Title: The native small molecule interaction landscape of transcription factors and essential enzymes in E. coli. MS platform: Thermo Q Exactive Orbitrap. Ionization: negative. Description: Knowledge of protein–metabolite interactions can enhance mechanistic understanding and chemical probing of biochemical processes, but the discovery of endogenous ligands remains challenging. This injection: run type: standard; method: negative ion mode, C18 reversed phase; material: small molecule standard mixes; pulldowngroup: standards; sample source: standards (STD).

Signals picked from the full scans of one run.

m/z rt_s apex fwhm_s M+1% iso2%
264.977 207 2.8e4 12 - -
365.197 207 2.4e4 12 - -
253.144 207 2.4e4 9 - -
422.839 208 7.4e4 92 - -
408.860 208 6.9e4 70 - -
424.837 208 6.6e4 74 - -
177.075 208 6.0e4 21 - -
356.897 208 3.9e4 64 - -
282.892 208 2.8e4 23 - -
253.083 209 7.0e4 12 - -
270.926 209 3.6e4 40 - -
536.818 209 3.2e4 16 - -
450.816 209 3.1e4 31 - -
254.934 209 2.8e4 9 - -
204.987 210 8.5e4 94 - -
259.097 210 8.2e4 10 - -
414.867 210 5.9e4 62 - -
388.868 210 4.0e4 71 - -
164.953 211 1.1e5 95 - -
206.986 211 1.0e5 76 - -
292.936 211 8.3e4 91 - -
278.956 211 5.4e4 61 - -
357.191 211 5.1e4 47 - -
342.896 211 3.7e4 22 - -
482.805 211 3.4e4 12 - -
403.197 211 3.0e4 13 - -
420.877 211 2.9e4 14 - -
389.181 211 2.9e4 7 - -
217.144 211 2.8e4 5 - -
422.821 211 2.8e4 9 - -
594.807 211 2.7e4 12 - -
592.193 212 1.0e5 7 - -
294.934 212 8.4e4 67 - -
612.269 212 7.7e4 7 - -
666.193 212 7.5e4 7 - -
554.246 212 7.4e4 6 - -
306.951 212 7.1e4 71 - -
520.256 212 7.1e4 7 - -
696.221 212 5.8e4 6 - -
521.260 212 5.7e4 8 - -
620.188 212 5.5e4 7 - -
308.949 212 4.9e4 40 - -
638.198 212 4.2e4 7 - -
447.223 212 4.2e4 23 - -
162.954 212 3.6e4 29 - -
316.898 212 3.6e4 116 - -
576.813 212 3.5e4 9 - -
398.871 212 3.0e4 9 - -
580.773 212 2.8e4 12 - -
255.160 212 2.6e4 12 - -
442.825 213 1.0e5 154 - -
242.930 213 4.7e4 79 - -
408.839 213 4.3e4 88 - -
684.204 213 3.9e4 6 - -
504.808 213 3.5e4 5 - -
221.001 213 2.6e4 6 - -
338.902 214 4.6e4 35 - -
373.186 214 4.4e4 41 - -
400.887 214 3.4e4 30 - -
562.798 214 3.0e4 18 - -
173.047 215 9.9e4 38 - -
285.992 215 8.2e4 4 - -
283.929 215 2.8e4 35 - -
459.120 216 8.6e4 3 - -
530.972 216 6.2e4 7 - -
171.055 216 4.4e4 13 - -
360.870 216 4.3e4 64 - -
470.788 217 3.2e4 25 - -
414.847 217 3.0e4 9 - -
379.885 217 2.8e4 6 - -
338.886 218 9.6e4 113 - -
536.801 218 4.2e4 51 - -
534.802 218 3.0e4 17 - -
212.074 219 9.6e4 5 - -
252.937 219 8.6e4 78 - -
550.781 219 6.3e4 94 - -
431.228 219 5.2e4 73 - -
159.031 219 4.6e4 32 - -
224.921 219 3.9e4 106 - -
317.160 219 3.8e4 30 - -
566.758 219 3.4e4 59 - -
236.906 219 3.1e4 47 - -
259.086 219 2.8e4 10 - -
177.153 220 4.5e4 8 - -
438.124 220 4.0e4 9 - -
215.128 220 3.6e4 26 - -
554.965 220 3.5e4 5 - -
347.928 220 3.4e4 9 - -
496.996 220 3.3e4 5 - -
392.843 220 2.6e4 13 - -
309.153 221 1.0e5 11 - -
329.037 221 9.0e4 11 - -
379.056 221 8.7e4 9 - -
261.067 221 3.3e4 5 - -
442.842 221 2.8e4 7 - -
387.167 221 2.8e4 9 - -
421.030 222 1.1e5 9 - -
353.023 222 9.0e4 9 - -
313.060 222 6.1e4 7 - -
251.060 222 5.3e4 8 - -
